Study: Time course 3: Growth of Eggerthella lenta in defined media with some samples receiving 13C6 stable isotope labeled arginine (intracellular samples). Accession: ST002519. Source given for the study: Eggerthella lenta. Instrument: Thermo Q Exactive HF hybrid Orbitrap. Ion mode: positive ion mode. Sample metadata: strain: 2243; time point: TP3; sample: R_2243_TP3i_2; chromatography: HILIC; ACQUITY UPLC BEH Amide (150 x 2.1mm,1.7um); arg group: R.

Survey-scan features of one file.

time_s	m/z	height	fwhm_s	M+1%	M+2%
67	212.1650	6.1e5	4	-	-
67	330.3009	5.8e5	2	-	-
67	130.1593	5.1e5	4	-	-
67	210.1708	5.1e5	2	-	-
67	111.0204	4.6e5	3	-	-
67	170.1176	3.9e5	9	-	-
67	111.0442	3.9e5	2	-	-
67	163.9908	3.2e5	3	-	-
67	183.9853	2.7e5	9	-	-
67	224.0124	2.7e5	49	-	-
67	184.1337	2.6e5	4	-	-
67	182.1906	2.5e5	3	-	-
67	100.5101	2.2e5	7	-	-
67	180.1597	1.8e5	9	-	-
68	210.0588	6.3e5	7	-	-
68	181.0262	4.5e5	2	-	-
68	114.0551	3.7e5	8	-	-
68	125.0712	3.0e5	3	-	-
68	128.0708	2.6e5	11	-	-
68	178.1595	2.5e5	2	-	-
68	170.0273	2.3e5	9	-	-
68	185.9836	2.2e5	44	-	-
68	101.0791	1.9e5	333	-	-
68	274.2745	1.8e5	3	-	-
68	112.0758	1.6e5	5	-	-
68	114.9643	1.5e5	11	-	-
68	218.2121	1.5e5	5	-	-
68	144.9571	1.4e5	5	-	-
68	111.9846	1.3e5	10	-	-
69	223.1548	3.9e5	3	-	-
69	90.0551	3.6e5	9	-	-
69	95.0493	3.3e5	9	-	-
69	130.0864	2.7e5	12	-	-
69	120.0810	2.7e5	54	-	-
69	133.1055	2.4e5	11	-	-
69	166.0979	2.1e5	3	-	-
69	653.4276	1.5e5	3	-	-
69	143.1545	1.5e5	26	-	-
69	220.1331	1.4e5	5	-	-
69	148.1333	3.5e5	5	-	-
69	192.1383	2.9e5	188	-	-
69	241.2282	7.9e4	4	-	-
70	117.9798	1.7e5	3	-	-
70	325.2490	3.7e5	3	-	-
70	131.9299	2.8e5	8	-	-
70	196.1594	2.2e5	12	-	-
70	198.1493	1.9e5	5	-	-
70	370.3066	1.8e5	3	-	-
70	216.1599	1.8e5	3	-	-
70	214.0518	1.2e5	9	-	-
70	193.9300	8.9e4	4	-	-
70	141.9997	7.1e4	17	-	-
70	158.9981	6.4e4	4	-	-
71	355.8768	3.1e5	5	-	-
71	174.9534	2.0e5	8	-	-
71	182.1540	1.7e5	3	-	-
71	501.8072	1.5e5	3	-	-
71	127.9795	1.5e5	5	-	-
71	252.9729	1.5e5	3	-	-
71	126.0551	1.5e5	2	-	-
71	214.1230	1.3e5	4	-	-
71	398.9042	9.0e4	2	-	-
71	145.0144	7.3e4	14	-	-
71	117.1023	7.1e4	8	-	-
71	97.0398	8.6e4	3	-	-
71	167.0897	7.0e4	4	-	-
71	213.2133	1.5e5	10	-	-
72	196.1615	2.7e5	4	-	-
72	226.0124	1.2e5	5	-	-
72	235.0264	1.1e5	5	-	-
72	196.1887	1.0e5	19	-	-
72	127.9678	9.5e4	9	-	-
72	537.7270	8.9e4	5	-	-
72	299.9130	5.3e5	6	-	-
72	172.9566	5.2e5	10	-	-
72	464.7229	4.5e5	5	-	-
72	182.9778	4.0e5	6	-	-
72	125.9724	2.6e5	54	-	-
72	99.0135	2.0e5	3	-	-
72	378.8137	2.0e5	6	-	-
72	316.7973	1.7e5	6	-	-
72	233.9151	1.6e5	8	-	-
72	536.7280	1.5e5	5	-	-
72	276.8973	1.4e5	5	-	-
72	390.7979	1.3e5	9	-	-
72	314.8501	1.3e5	7	-	-
72	147.9522	1.2e5	8	-	-
72	235.9136	1.1e5	5	-	-
72	394.7939	1.1e5	4	-	-
72	155.9744	1.0e5	9	-	-
72	197.1671	9.6e4	14	-	-
72	245.8656	9.5e4	7	-	-
72	362.8030	9.0e4	5	-	-
72	368.7941	8.8e4	6	-	-
72	262.8774	8.0e4	4	-	-
72	232.1134	6.8e4	4	-	-
72	82.2276	6.7e4	5	-	-
72	393.7949	6.0e4	4	-	-
73	158.9490	4.2e5	6	-	-
73	160.9647	3.8e5	6	-	-
